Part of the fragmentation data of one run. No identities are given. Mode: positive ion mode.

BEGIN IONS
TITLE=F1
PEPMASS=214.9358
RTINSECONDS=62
137.0019 100
116.0047 35
106.9981 26
146.0080 26
108.0011 20
137.9982 18
147.0035 16
138.9974 15
135.0525 13
176.0091 13
125.0086 13
177.0113 12
150.9590 11
97.9920 9
99.9835 9
112.0458 9
140.0120 9
144.9090 9
137.9688 8
157.0131 8
184.9843 8
118.0057 8
END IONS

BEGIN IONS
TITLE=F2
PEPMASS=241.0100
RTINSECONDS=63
162.9731 100
180.9841 34
180.8692 11
92.0761 11
174.9667 11
182.0620 10
154.9453 10
163.0665 9
198.9944 9
99.0425 9
146.9446 9
178.9662 9
180.1447 9
147.9522 8
187.9401 8
223.9445 8
185.0110 8
185.9486 7
144.0692 7
166.0836 7
199.0322 7
111.0789 7
END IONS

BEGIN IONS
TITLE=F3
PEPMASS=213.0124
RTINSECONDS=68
137.0008 100
146.0064 77
97.9939 37
106.9991 27
176.0093 25
116.0034 22
177.0034 13
107.9925 8
155.0119 8
134.9806 8
125.0080 7
198.9814 7
147.0025 7
99.0404 7
126.0044 7
166.9950 7
137.0491 7
135.0536 7
116.9981 6
138.0058 6
138.1297 6
112.8494 5
END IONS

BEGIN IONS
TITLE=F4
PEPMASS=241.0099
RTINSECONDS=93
162.9743 100
180.9849 30
198.9955 19
164.9670 17
182.9821 14
179.1473 8
168.9577 7
201.0952 7
95.0537 6
163.9774 6
178.0146 6
194.9465 6
107.0230 6
162.1150 6
137.0190 5
217.0164 5
195.9563 5
205.1447 5
226.1086 5
134.9146 5
200.0159 5
181.9896 5
END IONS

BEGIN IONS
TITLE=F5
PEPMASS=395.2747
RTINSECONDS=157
393.2173 100
375.2084 35
290.9134 20
329.1758 17
359.2104 17
202.0653 16
346.1843 16
263.9468 16
293.1406 15
301.1908 15
130.0896 15
157.0960 15
324.9225 14
334.3804 14
393.7438 14
188.0775 14
193.0812 14
298.0222 14
107.0483 14
257.2337 13
281.1479 13
277.1386 13
END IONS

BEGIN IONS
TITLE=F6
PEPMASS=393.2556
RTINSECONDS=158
391.2114 100
277.1382 42
375.2173 40
377.2318 30
195.0976 27
365.2318 27
335.1924 26
233.1624 26
214.0788 24
133.1003 23
208.1321 22
148.1153 21
371.2456 21
318.0301 20
335.1544 20
139.0325 20
275.9476 20
314.0083 20
205.1146 20
249.1164 20
278.1500 20
384.7113 20
END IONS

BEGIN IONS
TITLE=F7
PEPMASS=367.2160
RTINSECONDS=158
177.0453 100
298.0670 94
303.0829 82
100.0417 78
151.9686 78
195.0672 78
291.1919 78
306.1494 75
272.2448 74
175.1152 71
105.0709 69
231.9941 69
284.0914 69
136.9825 67
184.1228 64
251.1335 64
341.1494 64
285.0618 62
131.0833 60
324.0123 60
135.0831 58
271.1789 58
END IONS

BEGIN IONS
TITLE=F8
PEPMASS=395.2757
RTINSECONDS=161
393.2249 100
377.2279 13
261.1452 12
263.1597 11
193.0859 8
195.0996 8
277.1432 8
205.0999 6
167.0686 5
371.1299 5
361.1974 5
362.2012 5
376.2099 5
131.0893 5
332.1713 5
121.0629 5
197.0700 5
187.0771 4
229.0782 4
204.1131 4
363.2166 4
363.7116 4
END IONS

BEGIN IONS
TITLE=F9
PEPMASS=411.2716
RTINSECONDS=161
409.2181 100
277.1394 94
393.2271 42
193.0822 38
278.1436 36
279.1559 27
375.2165 21
333.1625 18
222.1298 15
295.1466 14
315.1405 14
409.2791 14
394.2287 14
181.0706 13
293.1348 13
131.0876 13
233.1143 13
280.1548 13
379.2101 12
359.1872 12
211.1104 12
390.1937 11
END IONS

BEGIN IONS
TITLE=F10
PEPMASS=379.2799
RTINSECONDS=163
377.2296 100
377.1811 11
205.0813 9
294.6788 7
188.1019 7
151.0568 6
131.0877 6
149.0586 6
307.1943 6
194.1204 6
229.1567 6
322.1806 6
371.7130 6
296.1665 6
303.1310 6
312.1735 6
313.1798 6
226.0916 5
377.3428 5
319.1712 5
158.0825 5
251.1269 5
END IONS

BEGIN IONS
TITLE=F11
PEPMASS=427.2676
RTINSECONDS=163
425.2173 100
161.0558 55
193.0841 53
223.1296 50
293.1363 43
277.1396 33
295.1527 32
195.1016 32
339.1892 32
425.2809 29
229.0694 29
267.1176 28
373.1645 26
164.0495 26
377.1869 24
159.9896 23
257.1122 23
315.2007 23
232.0878 23
347.1212 22
285.1924 21
311.1197 21
END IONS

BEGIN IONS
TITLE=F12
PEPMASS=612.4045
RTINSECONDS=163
367.1852 100
310.1968 83
328.2075 67
184.0938 58
578.3123 57
596.3037 57
598.3265 54
299.1587 52
355.1769 52
413.2175 50
594.3459 49
202.1080 48
267.1551 48
368.1895 47
138.0884 45
609.3120 45
180.0975 42
597.3072 42
196.0937 40
422.2182 40
197.1009 39
54.0439 38
END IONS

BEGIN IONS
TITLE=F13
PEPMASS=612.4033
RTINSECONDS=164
367.1853 100
596.3156 66
184.0963 62
610.3276 44
511.3040 39
594.3412 38
200.1302 38
310.1993 35
228.1590 34
267.1555 33
116.0683 31
595.3405 31
328.2156 29
597.3244 25
424.2154 23
140.0674 21
185.0988 20
414.2390 20
384.2312 19
195.1347 19
153.0867 19
285.1457 19
END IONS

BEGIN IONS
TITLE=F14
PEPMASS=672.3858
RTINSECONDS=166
654.3182 100
306.1266 45
138.0882 45
184.0953 39
441.2572 35
670.3837 34
110.0628 29
441.2014 28
304.1543 27
608.3152 27
411.2255 27
656.3132 27
210.1095 25
168.0677 24
232.1337 22
240.1590 22
323.1613 21
144.1019 21
324.1700 20
655.3163 20
278.1319 20
318.2006 19
END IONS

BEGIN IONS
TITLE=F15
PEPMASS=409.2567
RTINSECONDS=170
277.1414 100
193.0839 97
407.2046 85
293.1366 75
377.1941 47
375.2125 38
279.1554 33
295.1494 29
194.0894 26
177.0881 23
207.1006 21
245.1112 21
359.1830 20
167.0647 19
197.1023 17
273.1449 17
376.2237 16
333.1631 16
189.0889 16
275.1221 16
249.1480 15
261.1439 15
END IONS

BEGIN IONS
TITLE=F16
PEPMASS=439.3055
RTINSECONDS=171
437.2490 100
395.2092 37
421.2549 33
117.0612 30
396.2112 30
130.0736 30
159.1109 28
185.0985 27
219.1742 27
251.1206 27
378.2335 27
437.1503 26
293.1344 25
277.1371 25
393.1959 25
368.2264 24
325.2057 24
436.2675 24
155.0698 23
377.1935 23
241.0731 21
276.0536 21
END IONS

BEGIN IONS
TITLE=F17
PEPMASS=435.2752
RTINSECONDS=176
433.2187 100
301.2131 35
302.2231 25
148.1096 21
147.1164 21
319.2313 20
131.0858 19
158.1047 18
387.2216 18
369.1605 16
227.1425 15
157.0988 15
233.1174 14
402.2612 14
283.2035 14
382.1461 13
318.2040 13
155.1036 12
391.1737 12
175.1108 12
167.1499 12
213.1300 12
END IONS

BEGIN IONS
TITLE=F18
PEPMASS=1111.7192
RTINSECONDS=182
646.3096 100
628.3007 88
630.3021 47
629.3035 39
648.3109 38
647.3154 33
668.2941 17
631.3036 14
649.3081 11
344.1613 9
596.2792 8
669.3004 8
276.1635 7
670.2908 7
224.0458 6
359.1962 6
597.2780 6
650.3160 5
560.3004 5
671.2937 5
184.0968 5
465.2407 4
END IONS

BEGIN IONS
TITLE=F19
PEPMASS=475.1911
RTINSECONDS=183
473.1502 100
393.2245 66
261.1461 60
359.2187 42
193.0823 41
343.0698 26
377.2258 24
375.2174 24
394.2279 23
361.2032 20
317.1775 19
359.2517 19
120.0772 17
249.1465 17
363.2075 17
341.0713 16
207.1357 16
360.2222 15
262.1449 15
443.1224 15
395.2209 14
406.2228 14
END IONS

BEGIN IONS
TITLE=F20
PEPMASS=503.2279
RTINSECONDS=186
421.2571 100
422.2619 63
423.2717 53
289.1755 42
501.1808 39
305.1717 37
419.2321 29
389.2277 26
423.2076 23
147.0757 19
375.2105 18
242.1619 17
277.1456 17
404.2513 17
146.0986 16
484.5387 16
193.0812 16
403.2421 15
424.2716 15
338.1256 15
284.1385 14
177.0610 14
END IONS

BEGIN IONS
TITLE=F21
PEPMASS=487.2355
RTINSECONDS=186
407.2784 100
405.2603 79
408.2742 40
485.1835 39
406.2615 25
197.1345 13
131.0832 12
117.0914 11
409.2895 10
471.2632 9
163.1156 9
266.1560 9
375.2186 8
122.0960 8
145.0988 8
175.1150 8
350.1308 8
403.2502 8
221.1205 7
247.1666 7
134.0845 7
409.2283 7
END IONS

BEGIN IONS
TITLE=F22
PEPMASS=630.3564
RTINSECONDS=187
616.3002 100
244.1310 16
224.0480 13
184.0971 13
614.2823 12
615.2866 11
617.2993 11
280.1081 9
339.1504 7
627.2968 7
628.2989 6
142.0483 6
628.3653 6
229.0979 5
210.0337 5
156.0999 5
410.2455 5
224.0867 5
548.2935 5
116.0686 5
584.2673 4
595.3126 4
END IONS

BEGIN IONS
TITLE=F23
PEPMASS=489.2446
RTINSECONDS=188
407.2758 100
405.2588 44
487.1901 37
408.2787 36
406.2635 27
409.2847 20
487.2617 17
375.2119 12
377.2356 11
149.0921 10
473.2442 7
357.2003 7
457.1407 7
193.0795 7
209.1176 7
117.0742 7
309.2730 7
438.3604 7
214.0990 6
269.1443 6
280.2010 6
141.0691 6
END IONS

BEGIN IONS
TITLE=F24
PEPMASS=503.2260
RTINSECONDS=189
421.2549 100
501.1815 28
422.2594 22
484.2815 17
423.2689 16
305.1727 15
193.0818 12
389.2253 10
404.2468 10
277.1402 9
486.2832 8
194.0872 7
261.1533 7
424.2769 7
405.2624 6
403.2457 6
306.1743 6
333.2024 6
501.2820 6
289.1756 5
167.0670 5
375.2173 5
END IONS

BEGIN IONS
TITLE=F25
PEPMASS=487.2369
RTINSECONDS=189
405.2604 100
407.2763 77
406.2625 22
485.1875 21
408.2790 21
375.2116 6
361.1967 5
471.2735 4
316.1201 4
404.7324 4
374.9195 4
149.0222 4
279.1229 4
219.1095 3
443.7856 3
237.0783 3
199.0585 3
273.1811 3
363.2151 3
411.1852 3
292.2180 3
410.2876 3
END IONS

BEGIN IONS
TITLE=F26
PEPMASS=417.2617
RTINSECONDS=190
159.1136 100
155.1051 81
339.1954 80
175.1124 72
147.1167 69
269.1901 68
415.2079 68
171.1181 66
253.1955 66
125.1000 65
283.2061 65
145.1022 64
301.2191 62
319.2278 59
157.1046 57
163.1113 56
107.0875 53
149.1267 51
221.1584 49
415.1367 49
211.1461 46
401.2321 46
END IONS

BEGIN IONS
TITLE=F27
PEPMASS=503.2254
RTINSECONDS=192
421.2559 100
422.2596 31
501.1806 23
403.2440 17
423.2662 16
289.1739 15
389.2290 15
205.1182 13
404.2605 12
251.1303 11
425.2229 11
377.2257 11
408.2429 10
122.0653 10
229.1208 10
500.2906 9
319.1594 8
193.0848 7
191.1435 7
197.0983 7
123.0808 7
377.1419 7
END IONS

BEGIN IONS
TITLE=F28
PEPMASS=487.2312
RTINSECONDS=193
405.2607 100
406.2652 50
485.1854 34
375.2135 22
382.7053 21
407.2756 17
403.2501 14
383.2047 12
408.2795 10
383.7107 9
406.3154 9
369.2278 7
449.1327 7
141.1308 7
369.7174 7
404.2164 7
120.0838 6
150.0564 6
450.1554 6
149.0612 6
274.1457 6
418.2336 6
END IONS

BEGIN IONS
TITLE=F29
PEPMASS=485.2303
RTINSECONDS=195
405.2622 100
407.2774 45
406.2644 36
403.2437 12
361.2301 9
408.2772 7
290.1467 5
383.7119 5
377.2296 5
382.7080 5
150.0907 4
327.1643 4
483.1680 4
483.2254 4
317.0972 4
361.2004 4
447.1345 4
403.1647 3
471.2588 3
387.2456 3
329.1396 3
404.2460 3
END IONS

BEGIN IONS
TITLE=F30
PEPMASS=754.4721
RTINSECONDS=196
736.3896 100
406.2180 81
352.2222 65
192.1382 64
738.3967 64
363.2510 61
419.2399 59
244.1439 58
361.2314 56
706.3529 48
138.0932 47
291.2098 47
668.3766 47
277.1496 45
739.3950 45
359.2132 42
375.2046 42
200.1267 41
752.4538 41
583.2663 38
237.1379 35
521.2674 35
END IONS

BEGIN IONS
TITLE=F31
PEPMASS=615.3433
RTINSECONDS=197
451.3053 100
613.3027 75
533.2319 65
388.1997 50
307.1523 49
531.2316 45
613.1727 43
612.3332 40
390.1584 40
452.3070 38
405.2107 34
468.2352 34
510.6704 34
529.2148 34
530.1243 33
127.1715 32
217.1198 32
246.1444 32
373.1912 32
395.1856 32
408.2985 32
500.2273 31
END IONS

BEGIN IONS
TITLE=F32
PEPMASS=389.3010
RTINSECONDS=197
219.1358 100
387.2150 71
125.0954 52
136.9716 52
243.1008 51
369.7168 50
147.0758 49
201.1609 48
330.2122 48
369.2578 47
249.0028 46
357.6578 45
359.6701 45
366.6928 44
179.0654 44
259.0332 44
298.1248 44
360.7275 44
219.1064 43
112.0040 42
224.1138 42
133.1001 41
END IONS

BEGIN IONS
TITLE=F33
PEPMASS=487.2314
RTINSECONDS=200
405.2604 100
485.1873 54
406.2635 26
407.2746 16
408.2761 6
361.2344 6
359.2191 4
END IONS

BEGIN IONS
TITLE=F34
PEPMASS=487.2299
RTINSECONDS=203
405.2609 100
406.2641 40
485.1867 28
407.2753 22
407.2162 7
403.2467 5
404.2441 5
485.2564 4
174.1407 3
357.2897 3
374.1880 3
159.1301 3
135.0818 3
405.2091 3
END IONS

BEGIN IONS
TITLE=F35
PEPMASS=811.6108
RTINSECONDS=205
361.2298 100
377.2252 95
808.5560 85
401.2429 77
242.1031 74
445.6688 73
245.1405 70
518.6339 70
415.2221 69
132.0807 68
327.1896 68
734.3011 68
238.1902 66
461.1414 66
794.4590 65
229.1207 63
187.0475 61
345.2482 61
809.4166 61
742.2836 60
162.0799 59
166.0794 59
END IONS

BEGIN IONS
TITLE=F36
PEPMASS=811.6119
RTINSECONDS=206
441.1543 100
443.1566 98
417.2371 78
200.1634 67
500.2347 64
808.4859 64
537.7114 63
611.6069 63
159.9847 62
476.1441 62
786.8444 61
181.1245 59
475.1286 58
191.1091 56
432.2455 54
438.1523 54
792.4077 54
248.1248 53
377.1615 53
736.3053 53
245.1206 52
257.2369 52
END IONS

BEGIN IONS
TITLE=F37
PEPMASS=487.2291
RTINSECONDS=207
405.2606 100
485.1847 36
406.2636 27
407.2712 19
408.2845 8
403.2399 7
408.2166 7
407.2073 6
485.2904 5
361.2210 5
359.2146 5
155.0896 4
136.1127 4
148.1174 4
378.2322 4
107.0855 4
241.9760 4
197.1302 4
132.1423 4
451.1669 4
454.1048 4
249.1411 3
END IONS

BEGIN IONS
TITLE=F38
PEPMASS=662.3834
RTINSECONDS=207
642.3135 100
660.3021 37
643.3136 37
644.3148 34
540.2189 30
224.0473 25
419.1841 21
244.1309 18
659.2850 16
547.2458 15
189.0801 14
198.1117 13
313.1699 12
315.1476 12
207.0280 11
232.1029 11
611.3552 11
645.3077 11
574.3017 11
449.4273 10
515.1423 10
646.2995 10
END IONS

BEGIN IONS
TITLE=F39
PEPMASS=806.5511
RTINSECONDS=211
343.1936 100
760.4664 89
112.0566 82
405.2614 80
224.1271 74
401.2328 72
778.4663 70
343.1582 68
414.1572 65
139.0745 60
425.2161 60
361.0222 57
747.4359 56
353.2573 55
409.2196 55
653.0598 55
329.1572 53
362.2407 53
453.2231 53
804.2125 53
269.0363 52
273.1544 52
END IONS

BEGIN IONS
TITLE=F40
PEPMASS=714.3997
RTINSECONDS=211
696.3229 100
697.3251 63
698.3245 34
712.3018 23
699.3337 17
697.4008 15
110.0603 15
513.0154 13
116.0671 12
210.0448 12
379.1805 12
199.1123 12
467.1881 11
664.2903 11
602.2652 11
381.1499 10
276.1683 10
280.1805 10
426.1190 10
419.4991 10
152.1031 10
134.0612 9
END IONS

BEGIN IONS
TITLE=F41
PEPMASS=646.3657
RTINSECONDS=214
628.2990 100
629.3021 57
630.2974 38
626.2814 30
594.2532 28
596.2510 27
631.2990 20
292.1062 20
116.0710 19
280.1117 19
595.2574 19
224.0502 18
627.2903 17
244.1296 15
230.1540 12
644.2955 9
256.1267 9
293.1093 9
228.1004 9
184.0979 8
245.1338 8
631.3604 8
END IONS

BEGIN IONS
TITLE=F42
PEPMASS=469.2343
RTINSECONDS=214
389.2653 100
390.2715 37
391.2671 15
189.1347 13
467.3057 13
391.2406 10
242.1120 10
151.0761 9
438.1306 9
430.1828 9
465.3246 9
277.1745 9
356.1386 9
321.7339 9
372.2614 9
390.1032 9
137.0963 8
275.1838 8
289.1439 8
453.3373 8
312.1239 8
261.1445 8
END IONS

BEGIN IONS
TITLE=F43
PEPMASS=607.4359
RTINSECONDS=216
547.3583 100
548.3633 82
605.3650 28
359.2324 26
198.1049 24
375.2500 24
370.1989 23
226.9539 22
319.1339 21
453.1977 21
281.1508 20
463.2282 20
197.1007 20
377.2258 20
136.9729 19
510.2747 19
525.2107 19
193.1649 19
328.1832 19
573.2725 18
180.0065 18
591.0886 17
END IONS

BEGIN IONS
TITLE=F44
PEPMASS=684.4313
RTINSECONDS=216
666.3579 100
640.3876 81
362.2302 78
655.2875 75
664.3919 75
234.1839 74
264.1647 68
607.3844 65
253.1994 61
344.1246 61
376.2147 61
417.1673 61
421.2086 61
391.2596 60
354.1894 58
403.2441 58
178.0885 57
462.2566 55
513.3673 55
555.3773 55
170.1139 54
215.1107 54
END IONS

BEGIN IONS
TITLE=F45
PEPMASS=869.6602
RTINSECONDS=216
301.1938 100
213.1042 87
867.5861 87
781.2158 81
204.1407 77
565.1500 75
149.0973 72
344.2686 71
508.1868 71
631.2627 71
261.2025 70
320.0837 70
297.1053 68
405.2586 68
606.1314 68
345.1687 67
537.6505 67
601.2913 67
456.2697 65
292.9153 64
359.2144 64
411.2065 64
END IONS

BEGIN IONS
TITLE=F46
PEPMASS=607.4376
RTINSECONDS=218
547.3589 100
605.3676 57
196.0444 39
172.0058 38
548.3572 31
293.1742 27
304.1085 26
385.0479 25
590.2521 25
516.5914 24
271.2078 24
326.0920 24
549.3674 24
197.1325 23
355.0938 23
522.2191 23
588.9476 23
253.1678 22
162.0954 21
178.0391 21
383.1587 21
528.2156 21
END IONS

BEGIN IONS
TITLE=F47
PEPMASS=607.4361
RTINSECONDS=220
547.3618 100
605.3615 42
548.3580 39
277.1747 23
241.0914 23
149.0949 22
375.2351 22
172.1207 21
479.8236 21
205.1569 20
148.0738 20
319.9414 20
200.0758 19
299.0153 19
339.1487 19
529.7304 19
329.1320 18
485.1515 18
240.0730 18
270.0752 18
364.7407 18
567.9824 18
END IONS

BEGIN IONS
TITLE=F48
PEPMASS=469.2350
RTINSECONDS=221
389.2665 100
390.2682 36
391.2737 7
173.1324 4
403.2518 4
END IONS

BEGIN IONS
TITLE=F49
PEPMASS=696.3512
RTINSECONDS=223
678.2745 100
540.2117 69
599.2333 66
249.0913 65
652.2457 63
339.1523 57
693.4447 56
642.3008 52
694.2842 52
581.2476 50
362.2294 48
498.1756 47
679.2605 41
180.1027 40
321.1412 40
323.0668 40
692.8320 39
138.0542 38
277.1515 38
508.1779 38
308.0981 37
623.2098 36
END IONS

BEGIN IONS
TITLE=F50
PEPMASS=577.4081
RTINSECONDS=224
556.0151 100
484.7570 95
361.2302 92
236.1031 89
179.1453 87
528.9977 87
273.1116 86
418.2450 86
423.9163 84
109.0253 77
539.2756 77
149.0730 76
259.1598 76
142.0895 73
381.2137 73
216.1006 71
235.1471 71
268.2177 71
269.0754 71
355.1484 71
442.1507 71
405.0762 69
END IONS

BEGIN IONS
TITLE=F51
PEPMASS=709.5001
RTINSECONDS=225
691.3398 100
706.3901 94
389.2650 82
706.7170 73
201.1044 72
147.1068 71
380.2237 71
398.2014 67
500.6522 67
252.8924 65
636.2418 65
369.2118 64
408.1938 64
475.3576 64
549.2374 64
454.4142 63
657.2258 63
289.1778 62
451.1878 62
619.2916 62
422.8559 60
640.1389 60
END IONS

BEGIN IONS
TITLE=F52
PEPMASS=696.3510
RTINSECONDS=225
678.2773 100
540.2200 66
581.2247 60
652.2640 56
599.2303 51
398.1332 50
496.1940 46
679.2789 37
249.0879 37
443.1660 37
654.2490 31
339.1544 27
680.2669 27
450.1859 26
642.2933 24
634.2571 24
321.1407 23
668.3026 23
660.3062 23
640.2266 22
658.2906 21
597.1943 21
END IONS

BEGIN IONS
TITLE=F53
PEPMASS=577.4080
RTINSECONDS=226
419.2325 100
218.1236 94
357.1385 94
202.0903 83
116.0836 80
508.7475 80
529.7119 80
519.4896 78
152.0418 75
205.0998 75
333.2164 72
432.9565 72
518.2432 72
74.0380 71
359.1909 71
562.2634 69
107.0851 68
157.1007 68
165.1086 68
277.0851 68
279.1158 68
311.0948 68
END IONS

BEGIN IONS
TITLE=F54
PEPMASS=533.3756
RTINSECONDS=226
451.2330 100
419.1183 86
283.2029 80
288.2717 80
527.7536 68
209.0310 67
191.1596 66
105.0706 65
133.0969 65
155.1044 65
211.1046 65
375.1987 63
380.6660 63
467.2882 63
453.1128 61
235.0220 59
282.1575 57
302.2790 57
381.1476 57
531.1370 57
530.9490 56
324.1727 54
END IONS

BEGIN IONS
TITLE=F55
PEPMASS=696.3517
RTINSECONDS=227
678.2751 100
679.2722 46
599.2309 43
694.2796 36
321.1418 32
581.2193 32
540.2166 26
680.2805 25
450.1826 24
652.2576 23
640.2272 21
660.3076 21
422.1829 20
443.1636 17
653.2650 17
601.2263 16
668.2843 16
205.0562 16
635.2465 16
541.2195 16
495.1980 15
527.2366 15
END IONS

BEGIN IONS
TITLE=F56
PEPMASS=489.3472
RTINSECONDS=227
405.2594 100
487.1789 65
373.2007 53
392.0911 52
279.1255 48
487.3257 47
217.1546 43
389.2700 43
113.0951 42
484.6906 42
349.1922 41
255.0865 40
299.0596 40
312.0955 40
183.1083 39
432.0042 39
411.0969 38
277.0980 37
279.1853 37
285.0372 37
334.2192 37
425.1949 37
END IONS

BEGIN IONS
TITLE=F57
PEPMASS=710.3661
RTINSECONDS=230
694.2812 100
692.2841 86
696.3180 83
554.2172 82
708.2950 81
464.1917 77
648.2500 73
216.0887 71
509.2543 67
442.6985 64
490.2789 64
133.0999 62
183.0789 62
666.2760 62
706.3016 62
322.1601 61
345.2452 61
446.2073 58
555.2391 57
652.2711 56
693.2851 56
437.1811 55
END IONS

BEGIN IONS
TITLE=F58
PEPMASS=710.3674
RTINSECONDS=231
554.2242 100
692.2962 93
321.1374 85
694.2876 65
394.1367 65
666.2798 63
412.1526 62
613.2515 55
693.3000 51
345.2361 51
277.1080 47
669.2832 46
654.2490 45
638.2438 45
668.2847 43
674.3206 43
708.3527 43
510.2007 42
595.2381 39
656.2562 39
683.3071 39
313.2320 37
END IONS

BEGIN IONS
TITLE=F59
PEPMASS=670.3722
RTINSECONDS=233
638.2839 100
668.2881 30
641.2902 30
628.2957 29
656.2920 27
640.2873 21
245.1409 18
280.1074 18
116.0705 17
629.3055 17
624.2678 17
253.1011 16
650.2634 16
345.2320 16
199.1128 15
244.1369 15
455.1935 15
166.0504 15
266.0581 15
322.1183 15
639.2870 14
339.1537 13
END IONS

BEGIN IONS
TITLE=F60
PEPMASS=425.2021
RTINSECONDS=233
345.2395 100
346.2438 40
343.2245 15
199.1519 12
347.2533 10
273.1411 9
321.2415 9
145.0996 8
156.0922 8
212.1234 8
157.0985 8
218.1265 8
190.1156 7
187.1464 7
210.9484 7
327.2233 7
247.0472 7
344.2338 7
368.9096 7
386.2181 7
129.0723 7
164.0747 7
END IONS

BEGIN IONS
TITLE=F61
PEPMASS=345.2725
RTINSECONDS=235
343.2243 100
308.6949 27
218.1085 26
211.1129 24
253.0976 24
330.2161 23
96.0536 22
129.0676 21
156.0944 21
159.1134 21
166.9929 21
333.6591 21
131.0827 21
343.1360 20
103.0104 19
160.1376 19
195.0024 18
287.0764 17
107.0870 17
275.0744 17
221.0748 16
343.2828 15
END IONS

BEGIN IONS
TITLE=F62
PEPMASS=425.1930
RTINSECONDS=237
343.2235 100
345.2398 63
346.2448 45
288.9251 19
344.2266 19
423.1500 15
423.2126 14
264.1979 12
363.1227 11
147.0775 11
352.1615 11
383.2940 11
423.2550 11
375.0799 11
207.1047 10
258.2357 10
326.1310 10
345.0989 10
239.1781 10
351.0645 9
361.2066 9
106.0742 9
END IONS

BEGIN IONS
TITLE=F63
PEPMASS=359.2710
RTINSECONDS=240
357.2027 100
234.1226 59
244.0817 47
182.0489 45
183.1190 42
201.0251 42
275.0680 41
284.2718 41
152.9901 41
209.1746 40
105.0705 39
133.0677 39
218.9381 39
265.0948 39
275.1604 39
343.2270 39
189.1344 38
276.1623 38
287.1575 38
184.0977 37
348.1295 37
98.9991 36
END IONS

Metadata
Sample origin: Cyanobacteria
MS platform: maXis
Preparation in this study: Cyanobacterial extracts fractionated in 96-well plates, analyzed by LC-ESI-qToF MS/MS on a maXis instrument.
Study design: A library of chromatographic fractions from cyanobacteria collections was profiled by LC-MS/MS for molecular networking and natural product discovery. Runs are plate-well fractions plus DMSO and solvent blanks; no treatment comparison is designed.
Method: LC-ESI-qToF MS/MS, maXis
Dataset: Cyanobacteria
MassIVE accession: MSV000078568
